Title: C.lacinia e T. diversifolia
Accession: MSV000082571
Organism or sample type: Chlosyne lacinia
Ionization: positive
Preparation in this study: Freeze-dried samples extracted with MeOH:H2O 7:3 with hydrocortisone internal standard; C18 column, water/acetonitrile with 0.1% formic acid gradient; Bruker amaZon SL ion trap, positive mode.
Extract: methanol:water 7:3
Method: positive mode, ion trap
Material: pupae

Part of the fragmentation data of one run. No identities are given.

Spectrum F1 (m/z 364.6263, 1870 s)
108.1442/6%,
199.2105/93%,
279.3357/36%,
295.0837/10%,
306.9920/100%,
314.2733/53%,
317.9921/58%,
329.0542/37%,
347.8641/13%

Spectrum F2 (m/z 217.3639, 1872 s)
176.1475/100%,
188.1788/65%,
189.1170/81%

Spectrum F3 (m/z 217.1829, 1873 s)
157.1479/28%,
159.1484/17%,
175.0409/100%

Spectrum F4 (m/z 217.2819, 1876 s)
81.0609/100%,
181.2726/38%

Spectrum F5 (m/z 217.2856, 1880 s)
176.1454/17%,
195.8933/4%,
197.0548/32%,
199.1483/33%,
207.9919/100%

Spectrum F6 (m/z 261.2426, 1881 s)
155.1480/19%,
159.1170/24%,
197.2063/100%,
203.0546/47%,
215.1858/88%,
217.2106/71%,
243.2519/67%

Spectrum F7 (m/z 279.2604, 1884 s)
149.0726/42%,
201.1271/14%,
205.1553/19%,
219.1356/100%

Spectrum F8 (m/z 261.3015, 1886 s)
120.1168/4%,
173.1329/15%,
188.2106/12%,
192.8982/10%,
197.1482/13%,
201.1406/6%,
203.0971/11%,
215.1453/31%,
225.2562/12%,
238.1169/6%,
243.1562/100%

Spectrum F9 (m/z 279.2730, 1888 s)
149.1116/19%,
201.1296/13%,
205.1092/12%,
219.1404/100%,
260.2108/6%

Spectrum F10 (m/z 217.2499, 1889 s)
159.2420/70%,
159.9897/10%,
174.2416/96%,
188.2601/100%,
198.1482/75%

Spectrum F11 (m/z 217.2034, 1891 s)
170.1165/100%,
175.0208/16%,
176.1772/12%,
193.0851/31%,
193.8993/92%

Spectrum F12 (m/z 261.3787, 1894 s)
143.1796/7%,
147.1793/27%,
173.0847/6%,
175.2095/4%,
184.0858/12%,
186.2104/21%,
193.9918/15%,
197.2414/4%,
201.1013/16%,
203.1171/23%,
215.1358/50%,
239.9013/10%,
243.1407/100%

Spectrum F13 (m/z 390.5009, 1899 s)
138.2728/23%,
305.3361/51%,
349.0861/100%

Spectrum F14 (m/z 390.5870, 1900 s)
108.1781/5%,
305.2401/100%,
328.3045/17%

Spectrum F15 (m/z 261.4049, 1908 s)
123.1483/19%,
169.1579/7%,
181.1804/12%,
187.2419/11%,
199.1467/8%,
203.1850/29%,
215.2663/100%,
225.2417/10%,
243.2306/90%

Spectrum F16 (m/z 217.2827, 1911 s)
130.1170/100%

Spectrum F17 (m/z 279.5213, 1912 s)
149.1419/32%,
201.0767/5%,
205.1476/13%,
219.1209/100%

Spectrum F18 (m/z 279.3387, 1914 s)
149.1457/55%,
205.1156/15%,
219.1502/100%,
223.1482/7%,
242.1794/8%

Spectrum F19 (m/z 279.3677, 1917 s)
149.1575/38%,
201.1092/8%,
205.1241/22%,
219.1316/100%,
261.2225/12%

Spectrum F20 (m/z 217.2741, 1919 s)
134.0854/86%,
160.1097/21%,
174.3668/100%

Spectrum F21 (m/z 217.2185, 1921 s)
81.0834/6%,
175.0581/100%,
198.1483/24%,
199.2411/10%

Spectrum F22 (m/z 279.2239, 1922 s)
149.1672/47%,
172.1170/4%,
201.1792/23%,
204.9175/13%,
205.1705/17%,
219.1140/100%

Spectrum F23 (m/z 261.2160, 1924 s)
145.1482/15%,
157.1484/12%,
173.1655/21%,
199.1284/24%,
203.1956/5%,
215.1646/34%,
217.1168/15%,
231.0546/6%,
233.1842/20%,
243.1473/100%,
243.2685/9%,
244.0233/7%

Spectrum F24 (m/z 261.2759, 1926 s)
187.1482/12%,
197.1504/43%,
201.1474/9%,
215.1728/84%,
225.0544/39%,
225.2827/30%,
243.1895/100%

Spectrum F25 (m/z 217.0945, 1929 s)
158.1481/18%,
174.1164/9%,
174.9947/100%,
176.0216/13%

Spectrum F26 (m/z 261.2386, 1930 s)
129.0532/9%,
157.1479/22%,
170.9921/27%,
181.1790/18%,
185.1167/5%,
197.2107/24%,
214.9919/51%,
225.2417/18%,
233.2108/26%,
243.1345/100%

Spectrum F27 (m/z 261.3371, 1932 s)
169.0857/8%,
197.1480/10%,
199.1510/48%,
201.1500/26%,
215.1485/100%,
219.1483/18%,
233.2725/5%,
243.2047/62%

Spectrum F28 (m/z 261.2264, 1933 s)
187.1790/9%,
197.1796/7%,
215.1708/21%,
217.1795/11%,
219.1485/18%,
243.1718/100%

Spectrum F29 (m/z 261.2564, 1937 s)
143.1480/19%,
175.1170/5%,
187.1480/8%,
199.1535/9%,
201.0563/17%,
203.2222/11%,
215.2428/19%,
217.1483/7%,
219.1221/9%,
243.2281/100%

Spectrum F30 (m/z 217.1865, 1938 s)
157.9910/40%,
175.0174/9%,
193.1830/100%,
198.9934/65%
